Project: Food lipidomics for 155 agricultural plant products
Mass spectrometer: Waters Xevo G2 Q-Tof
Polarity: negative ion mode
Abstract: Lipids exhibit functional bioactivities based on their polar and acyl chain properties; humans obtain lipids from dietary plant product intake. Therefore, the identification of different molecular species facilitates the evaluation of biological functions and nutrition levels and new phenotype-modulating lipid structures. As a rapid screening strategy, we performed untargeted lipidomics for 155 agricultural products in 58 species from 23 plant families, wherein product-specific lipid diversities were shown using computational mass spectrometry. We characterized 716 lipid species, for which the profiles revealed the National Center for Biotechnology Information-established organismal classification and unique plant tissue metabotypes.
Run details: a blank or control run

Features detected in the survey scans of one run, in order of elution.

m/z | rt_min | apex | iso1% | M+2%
134.036 | 8.04 | 1.5e2 | - | -
144.879 | 8.05 | 3.7e2 | - | -
139.008 | 8.05 | 2.6e2 | - | -
322.710 | 8.06 | 3.6e2 | - | -
136.051 | 8.06 | 1.7e2 | - | -
221.842 | 8.07 | 4.3e2 | - | -
187.860 | 8.07 | 2.3e2 | - | -
146.962 | 8.07 | 3.8e2 | - | -
119.944 | 8.07 | 3.7e2 | - | -
123.056 | 8.08 | 2.1e2 | - | -
195.812 | 8.09 | 4.8e2 | - | -
199.806 | 8.09 | 2.8e2 | - | -
130.036 | 8.09 | 2.3e2 | - | -
693.450 | 8.10 | 2.3e2 | - | -
112.994 | 8.10 | 2.0e2 | - | -
181.939 | 8.10 | 3.5e2 | - | -
261.889 | 8.10 | 2.9e2 | - | -
146.968 | 8.10 | 2.8e2 | - | -
318.722 | 8.10 | 1.6e2 | - | -
145.057 | 8.10 | 1.1e2 | - | -
485.280 | 8.11 | 1.6e2 | - | -
255.819 | 8.11 | 4.2e2 | - | -
162.836 | 8.11 | 2.8e2 | - | -
160.842 | 8.11 | 2.2e2 | - | -
144.882 | 8.12 | 5.0e2 | - | -
221.837 | 8.12 | 3.1e2 | - | -
146.880 | 8.12 | 1.8e2 | - | -
671.471 | 8.13 | 4.8e2 | - | -
317.826 | 8.13 | 2.0e2 | - | -
123.054 | 8.14 | 3.5e2 | - | -
187.940 | 8.14 | 1.9e2 | - | -
260.874 | 8.14 | 1.7e2 | - | -
164.843 | 8.15 | 2.2e2 | - | -
123.058 | 8.15 | 1.8e2 | - | -
432.626 | 8.15 | 1.4e2 | - | -
146.963 | 8.15 | 3.0e2 | - | -
142.882 | 8.16 | 4.6e2 | - | -
162.837 | 8.16 | 1.8e2 | - | -
136.053 | 8.16 | 1.6e2 | - | -
106.043 | 8.16 | 2.6e2 | - | -
485.285 | 8.16 | 2.4e2 | - | -
112.996 | 8.16 | 1.2e2 | - | -
112.983 | 8.16 | 1.2e2 | - | -
695.476 | 8.17 | 4.2e2 | - | -
694.459 | 8.17 | 1.8e2 | - | -
671.462 | 8.17 | 4.1e2 | 65 | -
669.453 | 8.17 | 2.2e2 | - | -
134.040 | 8.17 | 2.1e2 | - | -
182.978 | 8.18 | 2.6e2 | - | -
160.842 | 8.18 | 2.1e2 | - | -
120.056 | 8.18 | 1.8e2 | - | -
219.843 | 8.18 | 4.2e2 | - | -
257.822 | 8.19 | 2.1e2 | - | -
261.889 | 8.19 | 2.0e2 | - | -
223.837 | 8.19 | 1.9e2 | - | -
696.473 | 8.20 | 2.2e2 | - | -
187.937 | 8.20 | 1.8e2 | - | -
282.909 | 8.20 | 1.6e2 | - | -
148.050 | 8.20 | 2.0e2 | - | -
123.055 | 8.21 | 2.3e2 | - | -
148.057 | 8.22 | 1.8e2 | - | -
134.036 | 8.22 | 1.3e2 | - | -
320.717 | 8.23 | 4.5e2 | - | -
324.713 | 8.23 | 3.4e2 | - | -
182.837 | 8.25 | 4.0e2 | - | -
672.476 | 8.25 | 4.6e2 | - | -
124.054 | 8.25 | 4.0e2 | - | -
255.825 | 8.25 | 2.5e2 | - | -
216.911 | 8.25 | 1.9e2 | - | -
142.882 | 8.25 | 3.3e2 | - | -
162.840 | 8.25 | 3.0e2 | - | -
187.863 | 8.26 | 2.5e2 | - | -
240.875 | 8.26 | 1.2e2 | - | -
257.820 | 8.27 | 4.0e2 | - | -
221.848 | 8.27 | 3.5e2 | - | -
670.452 | 8.27 | 2.7e2 | - | -
199.805 | 8.27 | 2.8e2 | - | -
139.004 | 8.27 | 2.3e2 | - | -
288.756 | 8.27 | 1.3e2 | - | -
194.078 | 8.28 | 1.2e2 | - | -
144.882 | 8.28 | 4.6e2 | - | -
124.052 | 8.28 | 3.3e2 | - | -
693.452 | 8.29 | 1.6e2 | - | -
492.104 | 8.29 | 3.2e2 | - | -
106.042 | 8.29 | 1.3e2 | - | -
695.460 | 8.30 | 4.1e2 | - | -
696.472 | 8.30 | 2.4e2 | - | -
182.841 | 8.30 | 2.1e2 | - | -
154.917 | 8.30 | 1.7e2 | - | -
157.931 | 8.30 | 1.2e2 | - | -
146.879 | 8.30 | 2.8e2 | - | -
160.842 | 8.30 | 2.0e2 | - | -
286.758 | 8.30 | 1.8e2 | - | -
150.068 | 8.30 | 1.4e2 | - | -
320.719 | 8.30 | 4.7e2 | - | -
216.909 | 8.31 | 2.6e2 | - | -
231.930 | 8.31 | 1.2e2 | - | -
127.049 | 8.32 | 1.6e2 | - | -
144.877 | 8.32 | 3.1e2 | - | -
136.053 | 8.32 | 2.9e2 | - | -
127.055 | 8.32 | 1.4e2 | - | -
121.034 | 8.34 | 3.5e2 | - | -
144.885 | 8.34 | 3.2e2 | - | -
144.881 | 8.34 | 3.7e2 | - | -
221.847 | 8.35 | 4.2e2 | - | -
187.943 | 8.35 | 2.7e2 | - | -
167.878 | 8.35 | 1.5e2 | - | -
430.638 | 8.35 | 1.4e2 | - | -
216.910 | 8.35 | 2.6e2 | - | -
142.885 | 8.35 | 3.8e2 | - | -
113.031 | 8.36 | 4.0e2 | - | -
142.881 | 8.36 | 3.9e2 | - | -
363.945 | 8.36 | 1.2e2 | - | -
670.473 | 8.36 | 1.3e2 | - | -
123.054 | 8.37 | 2.3e2 | - | -
134.041 | 8.37 | 4.5e2 | - | -
181.936 | 8.37 | 1.8e2 | - | -
320.716 | 8.38 | 4.8e2 | - | -
693.447 | 8.38 | 2.8e2 | - | -
672.463 | 8.38 | 1.4e2 | - | -
124.053 | 8.39 | 4.5e2 | - | -
255.818 | 8.39 | 4.1e2 | - | -
182.836 | 8.39 | 1.9e2 | - | -
106.040 | 8.40 | 3.4e2 | - | -
124.046 | 8.40 | 1.8e2 | - | -
130.042 | 8.40 | 1.2e2 | - | -
257.816 | 8.40 | 3.2e2 | - | -
148.052 | 8.40 | 2.8e2 | - | -
791.409 | 8.40 | 1.5e2 | - | -
219.845 | 8.40 | 4.8e2 | - | -
162.838 | 8.40 | 2.6e2 | - | -
134.036 | 8.40 | 2.4e2 | - | -
160.844 | 8.40 | 2.4e2 | - | -
107.024 | 8.40 | 1.6e2 | - | -
121.029 | 8.41 | 1.6e2 | - | -
324.713 | 8.42 | 4.9e2 | - | -
146.967 | 8.42 | 2.9e2 | - | -
286.758 | 8.42 | 1.1e2 | - | -
124.056 | 8.42 | 2.3e2 | - | -
181.942 | 8.43 | 3.2e2 | - | -
485.277 | 8.44 | 1.8e2 | - | -
150.068 | 8.45 | 1.2e2 | - | -
134.869 | 8.45 | 1.2e2 | - | -
160.840 | 8.46 | 2.8e2 | - | -
216.911 | 8.46 | 2.4e2 | - | -
154.919 | 8.46 | 2.1e2 | - | -
698.482 | 8.46 | 1.7e2 | - | -
159.066 | 8.46 | 1.6e2 | - | -
162.840 | 8.47 | 1.9e2 | - | -
204.937 | 8.47 | 1.7e2 | - | -
199.800 | 8.47 | 4.2e2 | - | -
324.718 | 8.47 | 2.4e2 | - | -
182.835 | 8.47 | 2.2e2 | - | -
492.114 | 8.48 | 1.8e2 | - | -
124.049 | 8.49 | 2.9e2 | - | -
318.717 | 8.49 | 3.2e2 | - | -
189.859 | 8.49 | 1.3e2 | - | -
120.058 | 8.50 | 1.8e2 | - | -
693.438 | 8.50 | 1.7e2 | - | -
671.470 | 8.50 | 4.3e2 | 66 | -
199.805 | 8.50 | 3.2e2 | - | -
791.428 | 8.51 | 2.6e2 | - | -
691.442 | 8.51 | 1.4e2 | - | -
216.910 | 8.51 | 2.2e2 | - | -
148.057 | 8.51 | 1.3e2 | - | -
669.451 | 8.52 | 4.9e2 | - | -
199.807 | 8.52 | 3.7e2 | - | -
123.057 | 8.52 | 3.4e2 | - | -
693.452 | 8.52 | 2.8e2 | - | -
672.479 | 8.52 | 2.4e2 | - | -
261.884 | 8.53 | 4.1e2 | - | -
157.935 | 8.53 | 1.9e2 | - | -
146.882 | 8.53 | 1.7e2 | - | -
139.007 | 8.53 | 1.4e2 | - | -
142.878 | 8.53 | 2.4e2 | - | -
124.053 | 8.53 | 2.3e2 | - | -
485.281 | 8.53 | 1.9e2 | - | -
696.468 | 8.54 | 2.6e2 | - | -
162.837 | 8.54 | 2.4e2 | - | -
160.838 | 8.54 | 2.3e2 | - | -
110.042 | 8.54 | 1.8e2 | - | -
199.803 | 8.55 | 2.4e2 | - | -
320.714 | 8.56 | 4.1e2 | - | -
672.466 | 8.56 | 2.4e2 | 68 | -
324.712 | 8.56 | 3.8e2 | - | -
106.041 | 8.56 | 3.1e2 | - | -
187.935 | 8.56 | 1.6e2 | - | -
216.912 | 8.56 | 1.4e2 | - | -
322.716 | 8.57 | 4.5e2 | - | -
697.468 | 8.57 | 2.0e2 | - | -
139.012 | 8.57 | 2.1e2 | - | -
756.449 | 8.57 | 1.5e2 | - | -
127.054 | 8.58 | 2.0e2 | - | -
669.440 | 8.58 | 3.3e2 | - | -
485.291 | 8.58 | 2.6e2 | - | -
430.622 | 8.58 | 2.5e2 | - | -
162.840 | 8.59 | 2.7e2 | - | -
255.821 | 8.59 | 2.1e2 | - | -
123.057 | 8.60 | 2.1e2 | - | -
670.462 | 8.60 | 2.1e2 | - | -
